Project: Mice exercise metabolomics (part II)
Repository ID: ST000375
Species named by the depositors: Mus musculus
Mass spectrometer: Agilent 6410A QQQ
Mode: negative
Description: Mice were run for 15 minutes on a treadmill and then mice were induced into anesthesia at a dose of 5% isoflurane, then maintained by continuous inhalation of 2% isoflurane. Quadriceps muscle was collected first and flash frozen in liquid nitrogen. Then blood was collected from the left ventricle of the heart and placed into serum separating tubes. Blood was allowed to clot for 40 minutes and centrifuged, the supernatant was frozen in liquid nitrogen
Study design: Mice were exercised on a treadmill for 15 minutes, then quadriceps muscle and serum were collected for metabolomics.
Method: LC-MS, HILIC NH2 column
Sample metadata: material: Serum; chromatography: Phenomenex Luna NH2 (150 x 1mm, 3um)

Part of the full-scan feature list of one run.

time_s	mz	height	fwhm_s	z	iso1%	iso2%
106	464.287	2.3e3	13	-	-	-
106	952.568	2.2e3	11	1	64	-
106	954.581	2.0e3	12	1	58	-
106	522.357	1.9e3	15	-	-	-
106	1099.658	1.8e3	10	1	50	-
106	958.616	1.7e3	10	1	52	-
106	1081.687	1.7e3	10	1	63	-
106	1101.679	1.6e3	11	1	54	-
106	966.583	1.5e3	10	1	60	-
106	670.380	1.5e3	11	1	54	-
106	1047.624	1.4e3	11	-	-	-
106	527.314	1.3e3	11	-	-	-
106	970.614	1.3e3	12	1	50	74
106	224.071	1.3e3	14	-	-	-
107	542.334	4.4e3	13	-	-	-
107	606.345	3.8e3	14	-	-	-
107	544.322	3.3e3	13	-	-	-
107	944.598	2.6e3	11	1	59	-
107	463.283	2.5e3	20	-	-	-
107	538.347	1.9e3	16	-	-	-
107	546.315	1.6e3	11	-	-	-
108	197.811	2.1e3	7	-	-	-
108	193.057	2.1e3	9	-	-	-
108	495.228	1.8e3	12	-	-	-
108	345.094	1.6e3	6	-	-	-
108	543.323	1.5e3	14	-	-	-
108	469.214	1.4e3	11	-	-	-
109	180.020	3.5e3	14	-	-	-
109	152.997	1.7e3	13	-	-	-
109	486.259	1.4e3	6	-	-	-
109	248.046	1.3e3	7	-	-	-
110	493.214	3.1e3	13	-	-	-
110	195.812	2.1e3	9	-	-	-
110	826.456	1.8e3	5	-	-	-
110	545.316	1.7e3	12	-	-	-
110	274.053	1.6e3	7	-	-	-
111	588.266	6.0e3	14	1	28	-
111	561.334	5.0e3	12	-	-	-
111	526.315	3.8e3	14	-	-	-
111	431.218	3.6e3	12	-	-	-
